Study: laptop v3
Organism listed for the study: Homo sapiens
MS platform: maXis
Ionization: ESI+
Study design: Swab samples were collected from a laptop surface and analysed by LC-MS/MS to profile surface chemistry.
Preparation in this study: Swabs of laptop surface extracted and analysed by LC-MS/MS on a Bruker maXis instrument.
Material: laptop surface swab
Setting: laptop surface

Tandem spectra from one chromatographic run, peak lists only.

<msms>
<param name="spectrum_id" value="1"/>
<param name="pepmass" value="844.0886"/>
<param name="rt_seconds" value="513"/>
<moz>158.9656 193.1262 196.1724 226.9449 248.1616 265.9580 267.1728 335.2143 354.2112 362.9286 365.1512 404.8981 430.9116 434.2234 439.1475 446.2180 486.3040 561.4078 570.9113 571.8905 572.8705 605.4666 670.4572 750.9549 810.2687 815.0546 817.2970 835.5150 839.6642 840.5828 840.6202 841.5723 841.6546 842.5763 844.0898</moz>
<abundance>0.039 0.039 0.051 0.058 0.043 0.051 0.040 0.047 0.037 0.036 0.043 0.036 0.057 0.039 0.039 0.037 0.039 0.050 0.044 0.039 0.040 0.038 0.039 0.039 0.037 0.039 0.042 0.040 0.036 0.093 0.062 0.085 0.090 0.094 1.000</abundance>
</msms>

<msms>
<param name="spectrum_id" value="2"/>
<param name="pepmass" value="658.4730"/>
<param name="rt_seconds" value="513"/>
<moz>107.9638 115.1128 116.1128 173.1552 214.1552 225.1016 243.1780 264.8992 299.1557 317.1730 319.1928 362.2426 399.0451 401.2261 402.2323 439.2072 457.7718 485.3303 495.2632 551.3215 570.3983 574.4279 583.4900 589.4399 590.4611 591.4520 631.5220 633.4473 637.4223 654.9420 655.4641 655.4943 655.9794 656.4374 656.4982 658.4689</moz>
<abundance>0.165 0.246 0.252 0.387 0.339 0.224 0.160 0.154 0.165 0.260 0.249 0.162 0.174 1.000 0.297 0.174 0.157 0.227 0.221 0.401 0.202 0.171 0.168 0.216 0.185 0.216 0.179 0.160 0.193 0.431 0.454 0.423 0.171 0.283 0.328 0.801</abundance>
</msms>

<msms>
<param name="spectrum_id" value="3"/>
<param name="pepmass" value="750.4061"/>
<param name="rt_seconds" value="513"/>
<moz>175.0341 219.0654 335.0615 387.2071 431.1197 458.2314 471.1474 487.1880 490.1727 494.3398 505.1792 521.3544 571.2412 653.3174 669.4479 669.4800 685.4246 693.3470 694.3431 694.3730 695.3459 696.3421 700.0796 709.3801 709.4850 710.3781 711.3794 712.3807 713.3802 746.0477 747.5247 747.5940 748.5144 748.5425</moz>
<abundance>0.044 0.042 0.053 0.044 0.040 0.052 0.051 0.050 0.040 0.044 0.057 0.063 0.056 0.072 0.054 0.062 0.116 0.130 0.075 0.062 0.078 0.070 0.045 1.000 0.052 0.350 0.572 0.107 0.042 0.046 0.126 0.044 0.054 0.045</abundance>
</msms>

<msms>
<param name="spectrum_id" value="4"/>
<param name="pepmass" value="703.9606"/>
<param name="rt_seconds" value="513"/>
<moz>84.9850 166.0564 226.9494 261.1410 265.9635 294.9429 345.2050 362.9337 365.1335 366.1317 415.2827 417.2190 430.9093 495.2609 511.2740 546.4175 551.3254 607.3956 608.3722 658.6824 662.1215 663.4507 664.4853 668.1525 668.3170 669.3787 669.4619 669.9657 670.4662 670.9701 671.4687 676.7173 700.2848 700.4738 701.4895 702.1541</moz>
<abundance>0.054 0.050 0.217 0.080 0.103 0.052 0.050 0.184 0.106 0.059 0.050 0.133 0.081 0.110 0.052 0.071 0.136 0.051 0.055 0.055 0.051 0.153 0.070 0.053 0.054 0.060 1.000 0.747 0.437 0.147 0.068 0.056 0.056 0.050 0.318 0.068</abundance>
</msms>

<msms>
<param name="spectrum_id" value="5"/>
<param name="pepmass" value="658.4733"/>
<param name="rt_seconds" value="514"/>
<moz>90.9768 120.0902 173.1517 185.1356 214.1577 223.0999 231.1961 236.9818 252.8854 289.2426 320.1933 335.0500 349.1601 365.1460 369.2668 401.2285 402.2347 403.2320 457.3542 485.3303 495.2567 544.3878 551.3370 569.9749 591.4269 592.2057 594.4484 607.3763 654.4332 654.4679 654.9431 655.4495 655.9304 656.4795 656.9534 658.4696</moz>
<abundance>0.128 0.106 0.449 0.196 0.277 0.167 0.269 0.148 0.126 0.192 0.114 0.106 0.218 0.106 0.108 1.000 0.460 0.121 0.114 0.156 0.134 0.172 0.196 0.112 0.159 0.137 0.112 0.174 0.214 0.108 0.315 0.723 0.311 0.134 0.112 0.568</abundance>
</msms>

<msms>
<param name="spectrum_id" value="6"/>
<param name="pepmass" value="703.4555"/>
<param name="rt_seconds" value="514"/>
<moz>158.9599 226.9493 226.9847 294.9354 362.9259 363.9319 365.1310 379.9380 417.2255 430.9152 449.2823 493.3668 495.3608 506.0977 545.4211 546.4247 551.3235 560.4490 600.4461 617.5078 629.5387 658.9672 663.4442 668.4554 669.4596 669.9658 670.4592 670.9658 671.4786 681.4836 700.4681 700.5626 700.9746 701.3864 701.4229 701.4937</moz>
<abundance>0.059 0.378 0.086 0.120 0.193 0.075 0.155 0.061 0.090 0.115 0.071 0.060 0.058 0.056 0.080 0.095 0.082 0.061 0.060 0.069 0.057 0.071 0.103 0.073 1.000 0.657 0.409 0.226 0.226 0.057 0.077 0.058 0.069 0.081 0.067 0.455</abundance>
</msms>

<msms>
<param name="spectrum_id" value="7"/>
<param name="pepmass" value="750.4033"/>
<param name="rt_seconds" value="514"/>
<moz>139.0478 147.1175 148.1201 249.1929 251.0749 331.1379 333.0618 334.0934 387.2019 409.2782 431.1700 471.1588 487.1826 489.1875 521.1994 557.2008 632.4240 637.2928 653.3209 655.3274 669.4631 669.9554 677.2903 685.4268 685.5126 686.4346 693.3437 694.3518 695.3437 709.3777 710.3788 711.3810 712.3781 713.3820 747.5437 748.5104</moz>
<abundance>0.053 0.078 0.052 0.050 0.077 0.077 0.046 0.048 0.052 0.047 0.046 0.069 0.050 0.117 0.051 0.058 0.047 0.053 0.087 0.053 0.065 0.063 0.065 0.098 0.061 0.071 0.264 0.130 0.136 1.000 0.485 0.695 0.281 0.068 0.064 0.073</abundance>
</msms>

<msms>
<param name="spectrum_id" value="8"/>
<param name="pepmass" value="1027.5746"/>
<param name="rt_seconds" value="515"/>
<moz>158.9700 226.9502 362.9288 365.1324 365.1836 366.1375 367.1356 685.4338 685.5070 686.4316</moz>
<abundance>0.041 0.072 0.051 1.000 0.041 0.319 0.073 0.127 0.040 0.061</abundance>
</msms>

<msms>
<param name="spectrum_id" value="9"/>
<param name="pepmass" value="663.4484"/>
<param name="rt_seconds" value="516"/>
<moz>158.9636 189.0410 226.9486 244.9262 268.9136 307.1018 311.2863 327.0771 327.1191 328.0841 349.1498 370.6805 383.1362 384.1426 385.1294 385.2192 402.7505 439.1981 439.2577 440.2118 495.2593 495.3459 495.7141 496.2751 497.2829 497.3624 551.3199 607.3901 614.3976 651.4280 660.4719 660.5197 661.4518 661.4858</moz>
<abundance>0.134 0.083 0.133 0.088 0.089 0.079 0.098 0.389 0.086 0.096 0.083 0.088 0.706 0.145 0.076 0.077 0.084 0.575 0.120 0.172 1.000 0.088 0.083 0.336 0.122 0.089 0.298 0.270 0.084 0.081 0.098 0.134 0.291 0.256</abundance>
</msms>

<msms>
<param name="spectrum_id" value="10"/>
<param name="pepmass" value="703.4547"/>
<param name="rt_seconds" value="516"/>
<moz>158.9657 223.1272 226.9506 265.9690 291.2152 294.9375 327.2048 347.2166 362.2414 362.9293 365.1302 366.1463 417.2184 425.2440 430.9093 445.2461 447.2737 495.2625 546.3308 546.4271 551.3313 589.4401 607.3821 632.4373 663.4449 663.5101 669.4619 669.9609 670.2336 670.4617 670.9626 671.4621 678.4906 700.7878 701.0172 701.4908</moz>
<abundance>0.083 0.055 0.242 0.114 0.053 0.080 0.049 0.061 0.049 0.084 0.111 0.057 0.064 0.057 0.159 0.051 0.049 0.080 0.058 0.054 0.051 0.075 0.079 0.059 0.181 0.059 1.000 0.992 0.083 0.339 0.160 0.132 0.061 0.050 0.086 0.402</abundance>
</msms>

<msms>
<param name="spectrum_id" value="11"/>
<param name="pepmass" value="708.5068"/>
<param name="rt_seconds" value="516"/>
<moz>129.9827 201.9199 267.2434 302.2236 307.1100 318.2813 327.0702 343.2154 365.1310 366.2452 372.7162 383.1311 384.1411 415.2124 426.3026 439.1977 440.2061 441.2118 482.8925 495.2660 496.2670 497.2610 551.3206 552.3229 552.4037 607.3859 608.3851 609.3996 649.5667 653.7291 663.4578 664.4462 670.4533 670.9681 705.4864 706.5053</moz>
<abundance>0.247 0.183 0.197 0.177 0.183 0.167 0.360 0.217 0.207 0.173 0.187 0.517 0.297 0.197 0.187 0.693 0.230 0.183 0.167 1.000 0.690 0.260 0.480 0.443 0.190 0.557 0.270 0.220 0.187 0.197 0.363 0.210 0.170 0.403 0.337 0.260</abundance>
</msms>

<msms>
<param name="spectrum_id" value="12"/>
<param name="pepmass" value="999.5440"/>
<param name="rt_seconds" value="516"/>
<moz>75.1065 185.0217 226.9517 265.1154 265.9598 333.1683 334.2103 335.1787 335.2145 337.1024 337.1925 338.1050 339.1070 344.2181 419.2306 685.4329 686.4357 687.4417 995.6776 997.6681 997.7154</moz>
<abundance>0.050 0.043 0.148 0.052 0.087 0.056 0.056 0.111 0.053 1.000 0.131 0.205 0.056 0.044 0.046 0.209 0.081 0.088 0.048 0.041 0.070</abundance>
</msms>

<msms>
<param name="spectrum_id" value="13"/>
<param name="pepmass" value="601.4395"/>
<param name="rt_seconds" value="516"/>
<moz>102.8578 135.0761 155.0578 166.9551 201.1267 209.0719 209.1148 219.1294 226.9412 265.9619 292.1627 299.9085 315.1560 315.8736 317.1703 318.1771 319.1830 319.2292 345.2016 365.1273 399.2901 474.3053 570.4107 575.4274 598.4247 598.9210 599.4428 601.4395</moz>
<abundance>0.044 0.048 0.044 0.049 0.051 0.043 0.042 0.053 0.041 0.041 0.046 0.044 0.041 0.042 1.000 0.177 0.079 0.052 0.044 0.081 0.051 0.047 0.056 0.044 0.074 0.049 0.119 0.186</abundance>
</msms>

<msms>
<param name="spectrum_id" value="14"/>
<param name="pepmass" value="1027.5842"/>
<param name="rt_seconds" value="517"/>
<moz>158.9640 226.9527 265.9586 365.1367 366.1385 367.1418 367.2028 685.4371 686.4453 687.4225</moz>
<abundance>0.061 0.059 0.052 1.000 0.272 0.041 0.045 0.133 0.100 0.040</abundance>
</msms>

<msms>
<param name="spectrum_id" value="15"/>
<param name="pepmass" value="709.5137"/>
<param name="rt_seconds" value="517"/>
<moz>129.9828 135.0122 175.9645 200.9503 251.0450 265.9678 279.1655 317.1739 320.8391 327.0775 345.1875 365.1366 367.1537 383.1366 384.1334 401.2364 431.2773 439.2039 440.2073 441.2159 470.3323 495.2625 496.2729 551.3248 552.3348 573.4149 590.8929 607.3830 618.4398 661.5178 664.4542 667.1474 677.9976 687.1254 706.5215 707.5526</moz>
<abundance>0.188 0.157 0.137 0.148 0.151 0.171 0.179 0.194 0.137 0.379 0.140 0.302 0.140 0.521 0.157 0.231 0.174 0.593 0.251 0.160 0.174 1.000 0.487 0.564 0.268 0.160 0.145 0.692 0.142 0.140 0.262 0.154 0.142 0.157 0.179 0.205</abundance>
</msms>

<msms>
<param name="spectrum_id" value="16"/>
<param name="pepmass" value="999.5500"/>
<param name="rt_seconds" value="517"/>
<moz>69.0228 158.9611 164.9197 231.1388 249.1501 265.1363 305.1814 305.9983 333.1981 335.1837 337.1061 337.2006 338.1061 389.3069 391.0563 401.2101 408.2387 420.2383 463.2179 472.9234 475.2831 493.2630 555.3273 589.0045 619.3550 685.4335 686.4444 687.4335 705.3635 712.3890 715.4748 799.5484 854.5464 931.6821 995.6916 997.7428</moz>
<abundance>0.072 0.067 0.145 0.072 0.068 0.070 0.064 0.074 0.098 0.190 1.000 0.153 0.260 0.064 0.074 0.067 0.068 0.065 0.070 0.089 0.082 0.065 0.072 0.078 0.065 0.392 0.308 0.097 0.067 0.071 0.074 0.078 0.071 0.074 0.105 0.119</abundance>
</msms>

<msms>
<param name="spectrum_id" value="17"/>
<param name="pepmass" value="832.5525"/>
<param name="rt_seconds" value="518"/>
<moz>104.9892 173.1696 213.0980 218.9519 219.0667 226.9591 233.0777 273.1095 289.0908 295.1026 307.1378 311.2216 324.1611 371.2026 380.2743 399.3336 446.2879 447.9109 451.3389 507.3933 527.4503 549.3683 573.3434 579.3604 601.4402 602.4355 631.4692 689.4849 690.9432 719.4783 764.5683 765.5707 766.5767 809.2155 830.0862 830.5993</moz>
<abundance>0.090 0.086 0.103 0.103 0.086 0.142 0.094 0.097 0.090 0.096 0.090 0.092 0.088 0.094 0.088 0.096 0.090 0.096 0.096 0.090 0.110 0.090 0.090 0.094 0.103 0.108 0.094 0.090 0.101 0.134 1.000 0.390 0.130 0.099 0.140 0.397</abundance>
</msms>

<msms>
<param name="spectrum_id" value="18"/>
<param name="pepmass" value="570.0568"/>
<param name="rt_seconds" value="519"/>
<moz>129.9935 139.9507 158.9616 160.9631 187.1419 200.9481 210.9322 226.9512 227.9671 231.1187 255.1407 261.2852 291.1772 295.3521 302.1780 322.9450 338.3035 364.9639 385.2032 393.1942 395.3618 499.3665 530.4183 568.3707 570.0571</moz>
<abundance>0.056 0.055 0.174 0.063 0.056 0.073 0.060 0.215 0.057 0.062 0.055 0.059 0.062 0.055 0.056 0.074 0.072 0.065 0.057 0.055 0.057 0.074 0.065 0.065 1.000</abundance>
</msms>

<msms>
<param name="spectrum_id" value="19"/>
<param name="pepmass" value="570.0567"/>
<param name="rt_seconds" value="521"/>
<moz>158.9640 163.0275 164.9194 167.9594 226.9507 265.9751 266.1178 289.1840 291.8888 294.9354 317.1660 318.1799 362.9190 379.2998 397.3790 431.0804 453.3765 461.4812 485.3097 485.3793 486.3616 499.3578 511.4095 534.3569 537.3812 538.2989 557.9161 566.4545 568.4108 570.0568</moz>
<abundance>0.130 0.064 0.081 0.064 0.162 0.064 0.064 0.067 0.063 0.055 0.060 0.064 0.066 0.064 0.087 0.054 0.064 0.063 0.063 0.066 0.070 0.061 0.063 0.063 0.088 0.060 0.087 0.063 0.055 1.000</abundance>
</msms>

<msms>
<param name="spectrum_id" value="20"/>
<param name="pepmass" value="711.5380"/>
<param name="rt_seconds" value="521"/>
<moz>69.0243 97.0987 113.0621 129.9866 173.1060 197.0760 197.1430 211.0872 232.9073 233.0864 265.1381 317.1945 319.2022 329.1959 361.2483 365.1361 366.1465 371.2437 417.2305 427.2452 429.2818 457.2576 495.2649 585.4857 587.3541 631.4410 643.4326 645.4482 646.9470 661.9637 679.4884 686.8115 693.3555 709.4830 709.5327 711.5284</moz>
<abundance>0.125 0.120 0.125 0.160 0.155 0.123 0.135 0.118 0.223 0.128 0.123 0.128 0.125 0.170 0.128 0.221 0.195 0.130 0.148 0.128 0.278 0.123 0.130 0.133 0.158 0.123 0.125 0.211 0.128 0.135 0.130 0.120 0.143 0.173 0.158 1.000</abundance>
</msms>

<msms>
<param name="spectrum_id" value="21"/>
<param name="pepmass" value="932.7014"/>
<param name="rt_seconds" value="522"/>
<moz>125.0992 152.0842 197.9714 208.1047 226.9526 239.9980 267.1526 268.1783 299.6860 331.2219 333.2153 334.2106 401.2054 430.9043 481.3053 503.7755 508.2979 533.3783 553.3959 587.3685 596.9106 613.4056 629.4356 631.4312 634.4344 647.4135 649.4442 669.4955 794.6047 863.4560 928.6412 929.6613 930.1415 930.6442 931.1588 932.6945</moz>
<abundance>0.270 0.254 0.254 0.254 0.492 0.296 0.275 0.249 0.270 0.259 0.286 0.296 0.349 0.312 0.270 0.270 0.323 0.270 0.264 0.333 0.254 0.270 0.270 0.264 0.259 0.471 0.259 0.296 0.312 0.275 0.312 0.698 0.264 0.905 1.000 0.868</abundance>
</msms>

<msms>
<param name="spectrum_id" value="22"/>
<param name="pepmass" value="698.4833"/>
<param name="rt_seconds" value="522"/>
<moz>158.9667 211.0958 226.9507 230.9269 249.1277 297.7373 311.2833 312.2980 321.1948 342.0096 359.9343 362.9343 379.9274 393.3184 397.2838 400.3416 413.2231 427.2946 430.9090 466.2693 487.3093 633.4714 634.8702 694.5406 694.5930 694.7241 694.9837 695.4391 695.9996 696.9753 698.4850</moz>
<abundance>0.152 0.152 0.377 0.106 0.087 0.089 0.097 0.097 0.082 0.087 0.091 0.139 0.084 0.091 0.089 0.091 0.095 0.093 0.307 0.087 0.095 0.082 0.093 0.115 0.082 0.093 0.104 0.191 0.095 0.117 1.000</abundance>
</msms>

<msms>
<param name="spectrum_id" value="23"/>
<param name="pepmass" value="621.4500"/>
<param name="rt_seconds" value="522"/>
<moz>127.0753 133.0987 152.1455 195.0962 209.0758 211.1247 212.1024 216.9282 226.9503 227.1340 265.9639 291.1893 307.1950 313.2264 317.1768 327.2278 334.2143 338.1994 341.1643 361.2748 363.2086 364.2099 392.1756 433.3440 512.1337 531.4161 560.3893 563.6232 572.4239 579.6830 615.8305 618.4474 619.4479 619.5385 619.9348 621.4481</moz>
<abundance>0.052 0.047 0.045 0.047 0.043 0.051 0.044 0.046 0.045 0.067 0.071 0.057 0.043 0.059 0.050 0.044 0.047 0.046 0.051 0.050 0.075 0.045 0.051 0.079 0.045 0.050 0.045 0.053 0.043 0.046 0.049 0.054 0.393 0.044 0.078 1.000</abundance>
</msms>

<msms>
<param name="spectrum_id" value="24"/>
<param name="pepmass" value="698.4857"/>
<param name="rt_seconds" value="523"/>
<moz>140.9657 158.9665 226.9496 227.9540 268.2728 274.1575 294.9475 311.3148 320.9739 357.1480 361.2105 362.2279 362.9270 415.2589 417.2307 443.2328 461.3527 498.9224 565.3051 566.9137 591.5204 629.4771 657.4232 669.4532 680.9769 695.3427 695.5156 695.5692 695.9811 696.5571 696.6452 696.9625 696.9818 698.4836</moz>
<abundance>0.044 0.047 0.155 0.042 0.047 0.050 0.039 0.049 0.044 0.041 0.046 0.049 0.124 0.046 0.121 0.041 0.051 0.041 0.045 0.041 0.040 0.090 0.045 0.062 0.042 0.042 0.083 0.054 0.103 0.042 0.064 0.060 0.039 1.000</abundance>
</msms>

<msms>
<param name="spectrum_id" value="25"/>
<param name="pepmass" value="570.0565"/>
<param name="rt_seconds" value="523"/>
<moz>113.9646 126.0865 129.9848 157.0856 158.9612 208.2109 226.9507 227.9456 231.0689 256.9563 265.1293 269.0714 276.1134 277.1486 285.1539 293.9750 294.9373 296.0311 328.1854 333.1972 362.9298 363.9329 501.3772 511.4140 520.8239 567.4827 568.4420 570.0557</moz>
<abundance>0.052 0.103 0.057 0.058 0.082 0.053 0.276 0.061 0.049 0.050 0.057 0.044 0.044 0.048 0.050 0.052 0.045 0.053 0.048 0.055 0.054 0.063 0.059 0.047 0.084 0.047 0.053 1.000</abundance>
</msms>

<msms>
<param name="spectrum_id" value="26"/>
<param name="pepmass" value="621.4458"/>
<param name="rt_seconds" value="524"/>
<moz>149.0218 185.0219 209.0690 211.0914 215.9533 216.9187 217.0857 217.1150 252.8979 263.1990 277.0351 277.1377 286.1443 315.1534 333.1852 335.1874 340.3503 341.1779 343.2231 361.2471 362.2380 389.2460 432.9719 433.3470 434.3393 467.8879 515.0973 578.0592 579.9396 618.4482 618.4842 619.4487 619.5396 619.5993 619.8022 621.4459</moz>
<abundance>0.028 0.031 0.030 0.087 0.032 0.028 0.029 0.039 0.036 0.029 0.029 0.035 0.029 0.030 0.033 0.036 0.029 0.043 0.029 0.030 0.032 0.028 0.028 0.123 0.051 0.028 0.028 0.029 0.029 0.030 0.041 0.127 0.035 0.028 0.031 1.000</abundance>
</msms>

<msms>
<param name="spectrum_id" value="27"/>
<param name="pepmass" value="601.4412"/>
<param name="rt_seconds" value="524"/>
<moz>158.9611 226.9494 261.1134 315.1548 317.1704 318.1709 319.1782 411.3586 411.4172 412.3615 413.3616 601.4416</moz>
<abundance>0.046 0.043 0.042 0.050 1.000 0.189 0.043 0.356 0.044 0.050 0.068 0.302</abundance>
</msms>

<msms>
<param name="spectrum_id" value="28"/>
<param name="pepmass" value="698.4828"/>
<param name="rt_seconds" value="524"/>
<moz>123.0963 211.7891 215.1447 226.2571 226.9503 287.1577 334.2103 360.8504 417.2204 418.2066 430.9156 432.2688 446.2716 498.8877 528.3962 541.3834 546.3686 559.7992 587.3907 625.2897 630.4716 661.8950 671.2540 683.4365 687.8675 694.5121 694.6326 695.4242 695.9617 696.4990 696.5865 696.9811 698.4818</moz>
<abundance>0.018 0.016 0.016 0.017 0.048 0.022 0.019 0.019 0.036 0.020 0.023 0.027 0.024 0.016 0.017 0.017 0.016 0.017 0.017 0.016 0.018 0.019 0.016 0.018 0.020 0.025 0.016 0.026 0.029 0.027 0.027 0.025 1.000</abundance>
</msms>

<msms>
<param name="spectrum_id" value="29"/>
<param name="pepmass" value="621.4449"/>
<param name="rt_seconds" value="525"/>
<moz>101.0228 107.0995 133.8840 161.8282 164.9148 170.0915 173.1524 193.1229 195.0955 209.0804 211.0905 215.0775 245.9512 277.0946 279.1458 304.1489 311.3136 314.2748 335.2244 340.3445 363.2073 430.3359 433.3417 434.3489 453.4962 496.3432 523.8441 529.9924 553.3859 554.4202 585.0409 618.4506 619.4445 619.5708 619.9208 621.4471</moz>
<abundance>0.111 0.109 0.127 0.094 0.375 0.104 0.106 0.111 0.099 0.094 0.182 0.116 0.099 0.099 0.101 0.104 0.106 0.123 0.118 0.130 0.097 0.099 0.153 0.094 0.094 0.111 0.123 0.104 0.104 0.097 0.118 0.109 0.410 0.118 0.099 1.000</abundance>
</msms>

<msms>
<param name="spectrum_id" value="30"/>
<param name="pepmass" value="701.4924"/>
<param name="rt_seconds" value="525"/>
<moz>158.9643 226.9476 417.2209 697.9734 698.4843 698.9847 699.4852 699.9846 701.4967</moz>
<abundance>0.041 0.084 0.077 0.056 1.000 0.879 0.363 0.216 0.140</abundance>
</msms>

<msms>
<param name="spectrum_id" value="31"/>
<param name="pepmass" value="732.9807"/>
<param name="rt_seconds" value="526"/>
<moz>129.9878 164.9252 197.0758 198.0036 226.9518 265.9689 362.9301 392.2854 400.2058 431.1955 433.2046 443.2909 484.3065 492.3566 596.7107 598.4023 616.3974 665.4686 682.5233 698.2614 698.4817 698.6034 698.9830 699.4888 699.9852 702.5124 704.4691 710.8115 711.4849 712.1641 717.9919 729.5250 729.9232 730.0165 730.1112 730.5302</moz>
<abundance>0.067 0.066 0.062 0.056 0.223 0.086 0.095 0.066 0.056 0.082 0.065 0.060 0.072 0.058 0.071 0.058 0.067 0.058 0.060 0.059 0.970 0.064 1.000 0.379 0.120 0.074 0.059 0.059 0.061 0.076 0.070 0.089 0.062 0.113 0.067 0.148</abundance>
</msms>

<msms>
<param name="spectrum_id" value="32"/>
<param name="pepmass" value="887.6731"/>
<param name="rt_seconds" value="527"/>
<moz>158.9642 164.9232 183.0996 191.1032 197.9701 206.9014 210.1058 226.9520 251.2441 265.9604 329.1655 353.0221 365.1368 370.0464 438.9557 445.3363 447.5421 456.8192 480.7683 521.4315 543.4222 545.4166 549.0130 600.4276 629.3939 672.4667 691.3311 754.5884 805.1937 861.2477 869.8299 883.6196 885.6224 885.6830 885.6983 887.6762</moz>
<abundance>0.156 0.093 0.089 0.084 0.131 0.088 0.091 0.415 0.093 0.109 0.084 0.100 0.097 0.093 0.089 0.088 0.091 0.084 0.091 0.086 0.095 0.086 0.091 0.097 0.116 0.089 0.095 0.088 0.107 0.088 0.100 0.095 0.243 0.140 0.088 1.000</abundance>
</msms>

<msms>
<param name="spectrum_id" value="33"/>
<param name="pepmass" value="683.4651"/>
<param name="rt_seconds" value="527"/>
<moz>155.0757 158.9662 173.1524 215.1539 235.1398 255.1105 262.9931 269.1036 337.1175 361.2230 365.1451 366.1276 372.2569 383.2248 386.9630 388.2863 397.1922 401.2261 402.2237 403.2453 425.1306 429.2596 431.2833 437.4489 503.3019 545.4085 637.5026 662.9250 681.2200 681.4724 681.5165 681.5601 683.4644</moz>
<abundance>0.116 0.106 0.102 0.100 0.102 0.104 0.112 0.194 0.132 0.102 0.104 0.150 0.096 0.114 0.108 0.104 0.098 0.517 0.230 0.130 0.102 0.154 0.144 0.114 0.094 0.142 0.102 0.102 0.106 0.313 0.148 0.144 1.000</abundance>
</msms>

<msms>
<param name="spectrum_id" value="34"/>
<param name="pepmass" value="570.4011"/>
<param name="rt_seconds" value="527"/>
<moz>150.9141 156.1721 158.9025 158.9621 200.9546 201.0850 226.9500 227.9627 252.2664 261.1132 261.1486 273.1309 291.2297 313.1838 325.0584 331.2179 362.9229 366.9012 368.1058 369.0526 430.3329 434.5052 437.1869 441.2961 450.3946 504.4848 523.4131 529.9618 535.4693 568.2679 568.8646</moz>
<abundance>0.206 0.201 0.510 1.000 0.227 0.206 0.510 0.237 0.237 0.211 0.696 0.201 0.206 0.191 0.201 0.196 0.376 0.211 0.191 0.247 0.206 0.201 0.232 0.206 0.201 0.232 0.206 0.263 0.232 0.232 0.294</abundance>
</msms>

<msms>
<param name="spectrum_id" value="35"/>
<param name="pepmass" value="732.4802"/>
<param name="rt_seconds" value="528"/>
<moz>226.9517 265.9763 294.9359 321.1270 430.9127 445.2696 539.6606 660.4295 697.9666 698.2924 698.4840 698.5906 698.6471 698.9040 698.9857 699.2123 699.4841 699.9841 700.0831 700.4827 714.7354 729.0107 729.5056 730.0215 730.1550 730.5213</moz>
<abundance>0.090 0.046 0.091 0.045 0.049 0.044 0.042 0.042 0.066 0.045 1.000 0.049 0.055 0.057 0.547 0.044 0.347 0.195 0.041 0.082 0.041 0.049 0.131 0.066 0.046 0.078</abundance>
</msms>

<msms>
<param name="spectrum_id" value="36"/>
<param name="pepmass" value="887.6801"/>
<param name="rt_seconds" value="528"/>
<moz>90.9846 109.0991 158.9616 158.9956 171.1128 222.1223 226.9501 227.1171 227.9539 243.9447 249.1464 265.9674 275.2021 295.1591 304.9932 321.9471 339.9129 366.1363 370.2419 430.9151 468.3411 469.9648 546.8630 601.9932 629.4017 632.4212 689.4768 719.4905 730.1655 748.4944 844.6021 857.6049 883.6159 884.6566 885.6188 887.6687</moz>
<abundance>0.079 0.066 0.160 0.086 0.067 0.064 0.127 0.064 0.064 0.122 0.079 0.105 0.076 0.068 0.074 0.070 0.070 0.078 0.072 0.075 0.070 0.076 0.075 0.066 0.092 0.068 0.086 0.066 0.086 0.124 0.071 0.123 0.075 0.082 0.135 1.000</abundance>
</msms>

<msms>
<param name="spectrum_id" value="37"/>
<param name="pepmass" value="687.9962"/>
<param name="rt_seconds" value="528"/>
<moz>73.8900 158.9622 173.1527 185.1360 197.9646 206.8215 214.1558 226.9499 231.1928 232.2068 243.1736 261.1409 265.9646 331.1783 352.1711 352.2083 360.2360 369.2691 377.2383 401.2303 417.2263 430.9027 431.2764 545.3759 601.4113 644.0972 667.1301 667.4819 683.9636 684.9615 685.1550 685.4365 685.4985 685.9935 686.1407 686.4742</moz>
<abundance>0.142 0.204 0.370 0.243 0.196 0.152 0.302 0.499 0.238 0.140 0.147 0.165 0.251 0.145 0.140 0.134 0.173 0.233 0.140 0.380 0.147 0.150 0.266 0.152 0.142 0.152 0.212 0.163 0.209 0.243 0.147 1.000 0.488 0.470 0.612 0.568</abundance>
</msms>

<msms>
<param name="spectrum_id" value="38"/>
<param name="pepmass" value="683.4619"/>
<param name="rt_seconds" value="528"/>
<moz>117.1086 148.1907 173.1451 178.1257 185.1350 214.1576 226.9538 229.7950 253.1770 271.9329 319.1985 343.2167 358.8522 380.2762 397.2004 399.2003 401.2251 402.1897 402.2272 402.2734 403.2431 408.7805 411.3011 429.2651 431.2702 463.2897 656.7501 679.4851 680.4620 680.5616 681.4489 681.5020 681.5651 683.4632</moz>
<abundance>0.123 0.144 0.269 0.135 0.237 0.128 0.141 0.128 0.118 0.121 0.114 0.114 0.121 0.141 0.128 0.155 0.520 0.125 0.172 0.114 0.162 0.132 0.116 0.234 0.137 0.114 0.130 0.135 0.181 0.146 0.137 0.151 0.244 1.000</abundance>
</msms>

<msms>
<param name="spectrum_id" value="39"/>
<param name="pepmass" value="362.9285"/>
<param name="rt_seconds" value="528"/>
<moz>90.9770 129.0510 134.0985 145.0509 157.1379 158.9635 158.9810 171.8524 193.0739 195.9386 196.1029 196.1669 220.1145 221.0714 226.9512 243.0938 251.2822 261.2163 265.1616 290.1281 293.1061 293.1640 303.1970 305.1981 307.1969 318.2046 347.2106 349.4076 360.2177 361.1901 361.2305 361.2784</moz>
<abundance>0.469 0.306 0.265 0.238 0.286 1.000 0.749 0.238 0.259 0.238 0.245 0.320 0.320 0.401 0.279 0.259 0.333 0.245 0.204 0.252 0.306 0.299 0.218 0.313 0.245 0.211 0.245 0.367 0.272 0.558 0.238 0.218</abundance>
</msms>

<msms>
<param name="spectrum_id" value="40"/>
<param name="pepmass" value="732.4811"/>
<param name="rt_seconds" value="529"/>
<moz>130.0082 158.9677 189.7833 226.9497 265.9618 320.2437 362.9243 365.1447 390.2205 391.9180 423.2509 430.9206 475.2926 494.3310 686.4699 686.7795 686.8525 696.4435 697.4870 698.4868 698.5740 698.9160 698.9892 699.4892 699.9917 700.4870 703.9627 705.8196 706.1348 713.4649 728.8384 729.1582 729.5259 730.1382 730.1742 730.5133</moz>
<abundance>0.042 0.042 0.056 0.243 0.057 0.049 0.078 0.056 0.044 0.042 0.048 0.089 0.068 0.043 0.046 0.045 0.044 0.050 0.045 1.000 0.047 0.082 0.819 0.388 0.252 0.144 0.046 0.046 0.046 0.045 0.050 0.047 0.169 0.049 0.047 0.114</abundance>
</msms>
